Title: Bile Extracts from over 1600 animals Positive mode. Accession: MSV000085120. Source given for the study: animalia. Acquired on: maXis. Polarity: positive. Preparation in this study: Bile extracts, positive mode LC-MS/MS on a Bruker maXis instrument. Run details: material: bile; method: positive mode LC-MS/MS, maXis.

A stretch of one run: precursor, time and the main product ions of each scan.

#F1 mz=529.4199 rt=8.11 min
529.4219;999
527.3903;200
527.2667;32
526.4047;27
498.3931;25
497.3914;56
461.3459;31
460.3913;42
457.3255;26
431.3133;23
342.3330;24
284.2562;40
161.1255;23
133.1030;27

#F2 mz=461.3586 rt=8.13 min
461.3621;999
459.3766;87
459.3435;138
401.3486;35
304.2885;34
205.1834;32
178.0549;39
159.0727;43
157.0680;31
141.1307;34
135.0032;48
107.0453;39
105.0646;51
95.0892;37

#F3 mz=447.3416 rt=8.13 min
447.3423;999
445.3571;307
444.2769;66
417.3517;60
373.1198;59
348.2951;56
327.1261;69
234.1397;55
213.1497;61
184.0773;54
175.1096;65
172.0705;53
135.1136;61

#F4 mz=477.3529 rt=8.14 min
477.3534;999
475.3700;296
475.3058;95
475.2531;67
417.3408;116
403.3151;59
375.3183;50
339.2795;46
309.1112;42
179.1115;68
179.0549;42
155.0181;44
153.0633;50
121.0736;50

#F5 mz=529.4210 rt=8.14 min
529.4215;999
527.3942;168
509.3870;52
499.3763;52
487.4030;56
462.3829;55
303.2274;52
284.2494;62
283.2596;143
195.1036;52
165.0855;59
132.0800;55
125.0411;64

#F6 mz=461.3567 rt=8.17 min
461.3575;999
459.3700;350
459.2493;54
375.3559;48
348.3496;64
308.1664;49
291.2228;49
204.1461;52
155.1369;59
109.1027;64

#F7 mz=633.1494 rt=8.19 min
633.1462;999
631.5384;25
631.4641;108
630.5417;22
630.4584;32
357.0659;31
356.0700;33
335.2069;22
301.0547;33
300.0624;26
299.0646;29
285.0147;27
251.1284;25
225.0388;26

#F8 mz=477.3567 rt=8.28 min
475.3732;999
474.4077;79
447.3461;96
446.2978;170
445.3374;90
405.3338;121
362.3895;85
361.3156;85
321.2339;75
299.0614;98
195.1131;98
140.0715;90
140.0535;129

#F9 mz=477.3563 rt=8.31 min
477.3575;901
475.3774;999
474.3548;92
448.2825;54
445.3306;59
443.2873;66
387.3397;58
282.1642;46
233.1798;44
151.1585;44
151.0661;46
141.0709;48
127.1117;50
123.9839;44

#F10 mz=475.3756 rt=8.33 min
475.3736;999
473.3727;151
473.3219;74
472.4571;35
446.2933;51
362.1974;60
361.1847;78
305.3040;44
305.1258;43
280.2001;37
200.9447;46
190.1537;43
183.0359;36

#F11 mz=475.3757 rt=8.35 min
475.3736;999
473.3872;183
473.3468;74
447.2836;35
446.3285;38
444.4151;31
415.3795;33
319.2657;44
308.2280;42
137.0940;32
137.0524;54
134.9999;50
97.0988;35

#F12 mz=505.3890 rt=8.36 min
503.3985;999
503.2362;122
502.4535;284
502.4037;145
502.3446;169
475.3679;134
448.3558;133
403.3221;119
291.0151;138
235.1883;117
173.1360;119
167.0719;124
135.1127;133
112.0856;119

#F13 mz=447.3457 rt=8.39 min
447.3472;999
445.3668;235
445.3297;108
429.3961;42
418.3011;43
417.3737;43
417.3333;52
417.3082;42
375.3210;54
356.3056;61
316.2665;42
184.0757;66
150.1346;44
135.0833;48

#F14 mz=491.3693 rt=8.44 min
491.3643;999
489.4925;113
489.3805;614
471.3798;69
461.3570;94
460.2892;159
458.2852;121
431.3444;77
428.2740;89
372.2983;72
341.1539;72
333.2496;71
156.0833;87
100.0682;76

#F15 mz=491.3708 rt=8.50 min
491.3711;999
489.3889;687
489.2863;97
489.2476;37
488.3417;63
460.3427;40
458.3263;95
456.3427;59
430.3460;43
419.3488;50
376.3907;46
216.9185;54
125.1277;42
118.0890;40

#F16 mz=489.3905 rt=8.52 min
489.3905;999
487.4106;135
487.3735;73
487.2636;50
486.4155;42
486.3640;38
473.4264;32
431.3427;31
426.3181;40
373.3030;31
357.3095;33
233.0864;32
158.9599;51
95.0807;39

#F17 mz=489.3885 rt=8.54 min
489.3890;999
487.4081;217
486.4031;38
460.3041;29
459.3660;28
428.3382;32
426.2951;29
414.3419;29
410.2501;28
375.3288;37
371.1448;29
216.9262;32
137.0453;60
126.0693;29

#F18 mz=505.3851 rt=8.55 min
505.3822;999
503.4652;101
503.4050;823
503.3167;153
503.2695;63
502.3925;61
502.3543;59
486.3862;78
475.3143;92
444.2881;60
413.3352;54
211.0499;54
209.0757;69
165.0899;67

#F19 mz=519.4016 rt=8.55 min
519.4014;999
517.4223;407
517.3271;124
516.5006;56
502.4045;55
500.4189;51
489.3564;60
488.3553;66
461.3491;58
459.3595;52
447.3376;50
333.2504;49
209.1079;46
135.0039;67

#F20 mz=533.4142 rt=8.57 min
533.4124;999
531.4891;85
531.3993;664
531.3136;116
530.4153;93
516.4037;77
504.4080;87
503.4026;182
461.3066;75
431.3291;74
209.0841;136
167.0895;91
153.0559;82
139.0365;98

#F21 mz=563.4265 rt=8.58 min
563.4292;878
561.4432;999
560.4389;220
531.3906;94
493.3999;101
491.3959;79
491.3675;85
487.4125;78
461.3544;88
433.3440;80
408.2690;107
221.1126;108
211.0563;90
209.1179;78

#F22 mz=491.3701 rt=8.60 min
491.3682;999
489.8518;37
489.3945;512
489.2916;59
488.4177;44
488.3567;52
461.3961;34
460.3817;35
458.3268;53
455.3486;73
417.3840;35
347.2855;58
319.2389;33
215.0785;32

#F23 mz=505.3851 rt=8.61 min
505.3829;999
503.4013;557
502.4507;41
502.4159;68
502.3434;62
489.3981;36
474.4453;34
474.3534;45
471.3209;45
445.3589;62
403.3201;40
389.2817;54
195.0588;47
180.1022;36

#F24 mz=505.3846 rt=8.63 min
505.3871;999
503.4033;461
503.2899;67
487.4172;44
476.3411;41
474.4359;61
474.3204;83
472.3893;51
469.3558;58
461.3875;53
445.3656;51
335.2274;67
167.0682;41
135.1232;49

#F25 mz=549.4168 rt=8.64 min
547.4303;999
547.3131;170
546.4227;239
546.3784;123
518.4156;123
518.3535;93
517.4354;129
517.4017;114
515.3601;109
448.3359;99
447.3437;117
239.0949;88
216.9288;96
209.1115;142

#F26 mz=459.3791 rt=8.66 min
459.3779;999
457.3681;151
457.3260;77
457.2444;63
456.4600;69
443.3768;62
442.4418;53
442.3779;67
347.2645;58
160.1023;63

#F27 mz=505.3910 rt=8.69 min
505.3844;999
503.4019;965
503.2971;75
502.4120;89
475.3728;76
475.3239;39
474.4158;40
474.3291;54
433.3654;50
429.3745;45
135.1157;40
121.1035;52
119.0886;49
111.1186;38

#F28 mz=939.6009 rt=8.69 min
939.6075;999
937.5775;677
809.4507;69
808.5839;145
749.5016;69
603.5446;80
522.3947;67
521.4095;92
519.4150;81
517.4484;64
517.3999;151
459.3759;74
184.0730;101
146.9807;195

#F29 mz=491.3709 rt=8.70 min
489.3862;999
488.4097;142
488.3702;78
460.3750;72
458.4054;74
453.3319;112
416.3182;98
405.3106;77
390.3420;114
375.3167;108
354.9871;77
235.1568;72
226.8797;84
176.0353;87

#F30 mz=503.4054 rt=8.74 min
503.4068;999
501.4316;281
501.3912;219
501.2976;30
500.4165;34
500.3651;34
487.4688;41
486.3922;28
475.3325;25
474.3440;25
459.3915;41
363.2953;26
303.2407;24
167.0462;24

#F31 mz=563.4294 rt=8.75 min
563.4269;794
561.4418;999
561.2863;84
560.5117;79
560.4446;211
533.4202;95
531.4125;77
475.3449;77
447.3412;79
349.2709;82
237.1111;142
209.1163;80
195.1015;95
153.0519;87

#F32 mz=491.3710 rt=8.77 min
491.3686;999
489.4936;54
489.3900;520
489.2936;128
488.4177;140
488.3476;72
458.3587;52
456.3620;60
419.3523;56
376.3947;49
193.1235;51
165.1735;46
158.9695;50
125.0206;69

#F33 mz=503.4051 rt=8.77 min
503.4043;999
501.4092;359
500.3749;73
473.3799;49
472.4023;51
472.3458;45
461.2686;44
399.3408;43
277.1325;43
219.1787;44
184.0745;152
145.0909;45
126.0648;81
112.0665;46

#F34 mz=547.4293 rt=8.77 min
547.4309;999
545.4256;672
544.4399;87
529.4263;75
518.4131;87
517.4101;160
516.3903;74
491.3655;58
475.3911;80
447.3422;84
447.3098;65
433.3460;109
237.1481;61
153.0587;70

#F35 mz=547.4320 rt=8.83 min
547.4313;999
545.4237;557
544.4048;72
530.3890;63
529.4318;59
528.4778;62
517.4283;61
517.3723;67
515.3903;58
475.3616;63
445.3622;69
251.1047;67
216.9269;69
123.1164;67

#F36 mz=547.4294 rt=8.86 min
547.4238;999
545.4474;622
544.4354;99
544.2725;63
517.3204;55
477.3977;60
477.3165;75
447.3367;120
445.3592;66
443.3495;55
433.3146;66
431.3397;105
405.3416;60
137.0533;68

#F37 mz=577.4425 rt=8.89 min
577.4449;877
575.4626;999
574.4625;185
545.4368;80
529.4395;80
503.3885;91
477.3565;94
475.3741;99
461.3608;77
377.2622;77
345.2093;90
323.1895;86
209.1148;140
105.0024;182

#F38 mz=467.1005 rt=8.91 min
467.0963;714
330.1640;137
329.1703;999
329.0974;34
190.0173;61
189.0157;813
181.1612;47
172.0096;30
171.0082;201

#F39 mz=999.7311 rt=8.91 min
555.3891;113
554.3918;356
553.3870;999
315.1786;30
314.1796;103
313.1780;625
263.1966;40

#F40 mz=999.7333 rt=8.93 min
997.6528;51
996.6422;46
996.5568;41
726.5659;39
725.5562;65
555.3892;105
554.3903;468
553.3894;999
553.3098;123
315.1765;52
314.1811;98
313.1793;869
263.1959;84
184.0693;36

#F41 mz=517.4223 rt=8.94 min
517.4207;999
515.4354;303
515.3223;28
514.4766;23
491.4460;26
486.3672;47
473.3744;41
447.3597;21
431.3584;22
425.4108;22
209.1007;26
197.0728;33
184.8800;28
176.0653;32

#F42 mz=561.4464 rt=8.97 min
561.4478;999
559.5436;57
559.4631;633
559.4373;703
558.5106;76
531.4291;138
527.3868;62
503.4097;57
501.4510;61
487.4101;55
461.3633;112
447.3484;70
375.3038;59
153.0518;59

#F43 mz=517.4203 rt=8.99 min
517.4214;999
515.5148;43
515.4290;310
515.3616;106
514.4906;47
514.4359;46
486.3551;61
484.4033;48
483.3977;57
473.3589;43
375.3185;54
176.0366;40
139.0359;44
120.9406;48

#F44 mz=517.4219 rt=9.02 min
517.4229;999
515.4434;329
515.4110;295
515.3654;96
487.4347;48
487.3762;37
483.3792;34
457.4317;33
419.3667;38
264.2222;40
221.1224;43
185.1036;35
158.9645;40

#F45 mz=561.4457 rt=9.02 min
561.4496;999
559.4510;491
558.4554;139
531.4392;86
503.4146;43
491.3924;54
487.4112;76
461.3985;55
459.3795;65
447.3275;44
433.3631;60
221.1198;44
197.0725;69
181.0873;64

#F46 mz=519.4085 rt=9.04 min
517.4219;999
517.3044;76
486.4380;66
486.3891;59
472.4168;57
470.7318;59
431.3441;73
417.3324;55
393.3349;54
375.3276;63
347.2921;53
262.2526;67
223.1209;65
109.1030;77

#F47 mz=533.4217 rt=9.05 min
531.4385;999
531.3259;77
530.4562;109
513.3843;69
502.4191;58
502.3468;59
501.4632;49
419.3478;47
280.2633;56
264.2772;88
262.2547;331
135.1159;60
135.0057;53
104.9998;49

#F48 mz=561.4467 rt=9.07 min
561.4439;999
559.4701;703
559.1309;58
558.4549;159
501.4140;63
491.3994;77
489.3762;74
488.4116;63
464.3122;61
445.3647;95
226.9494;74
209.0714;54
195.1017;54
175.0285;66

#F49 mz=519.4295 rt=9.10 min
519.4235;821
517.5240;44
517.4190;999
517.3358;171
516.4453;95
516.3863;49
499.4527;43
486.4059;57
449.3413;46
433.3728;59
408.4465;44
389.3540;48
153.0526;50
135.1080;55

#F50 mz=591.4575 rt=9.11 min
591.4542;673
589.4481;999
589.3235;113
588.4657;282
557.4269;98
517.4121;75
475.3710;82
461.3573;85
349.2291;92
253.0861;80
251.1239;70
209.1124;125
195.0627;84
153.0519;98

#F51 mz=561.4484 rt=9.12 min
561.4486;999
559.4584;667
559.2949;49
558.4793;167
528.4668;48
500.3702;63
499.4553;62
459.3842;54
312.2084;67
265.2771;73
264.2671;115
195.0970;52
181.1205;64
153.0549;93

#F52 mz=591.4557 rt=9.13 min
589.4750;999
589.3595;100
588.5069;98
588.4540;155
588.4002;71
519.4091;74
491.3924;64
489.3951;95
489.3629;96
475.3886;63
270.9744;93
237.1484;84
200.9441;65
153.0438;63

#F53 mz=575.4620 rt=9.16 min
575.4570;999
573.4582;749
573.3626;90
572.4516;154
543.4541;142
515.4166;89
503.4252;92
489.3827;81
475.3692;118
473.3998;109
421.3785;92
209.0824;98
193.1158;97
181.0914;87

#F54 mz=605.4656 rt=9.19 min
605.4692;707
603.4780;999
603.3732;127
603.3112;84
602.5397;65
602.4852;348
602.4274;153
575.4268;64
546.4758;97
503.4092;94
475.3907;75
363.2854;84
195.0972;72
181.0827;79

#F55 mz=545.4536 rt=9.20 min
545.4488;999
543.4762;305
515.4520;31
514.4179;34
514.3755;36
513.3809;35
507.4114;37
351.2164;30
270.2422;49
226.9446;31
221.1180;40
192.1811;31
158.9522;37
107.0690;31

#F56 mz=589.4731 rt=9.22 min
589.4719;999
587.4733;763
586.4952;94
586.4319;56
559.4529;57
556.4312;58
519.3981;54
517.4479;51
487.3440;50
475.3770;59
473.3869;51
223.1019;51
209.0786;72
153.0496;53

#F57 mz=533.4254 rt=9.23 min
533.4276;790
531.4299;999
531.3383;85
530.4351;148
517.4335;43
515.4041;40
433.3594;50
375.3188;47
349.2465;44
327.2230;77
211.1011;40
169.0463;39
111.0475;62
109.1036;56

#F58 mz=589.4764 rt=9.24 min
589.4783;999
587.4619;681
586.4595;83
559.4470;78
558.4404;73
557.4395;63
487.3663;58
475.3748;84
431.3721;59
335.1403;58
251.1256;63
237.0964;75
235.1265;82
181.0788;55

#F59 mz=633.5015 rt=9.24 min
633.4979;633
631.4946;999
631.3412;66
630.5156;209
603.4169;66
573.4349;76
561.4655;66
531.4197;81
529.4333;81
391.2987;72
237.1099;71
235.1256;68
226.9561;65
225.1049;76

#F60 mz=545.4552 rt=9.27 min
545.4530;999
543.4608;373
543.3545;38
514.4200;43
514.3725;37
486.4426;29
485.4807;38
484.3979;29
473.4412;46
372.2940;31
359.0206;32
317.2416;29
147.0653;29
146.9810;55
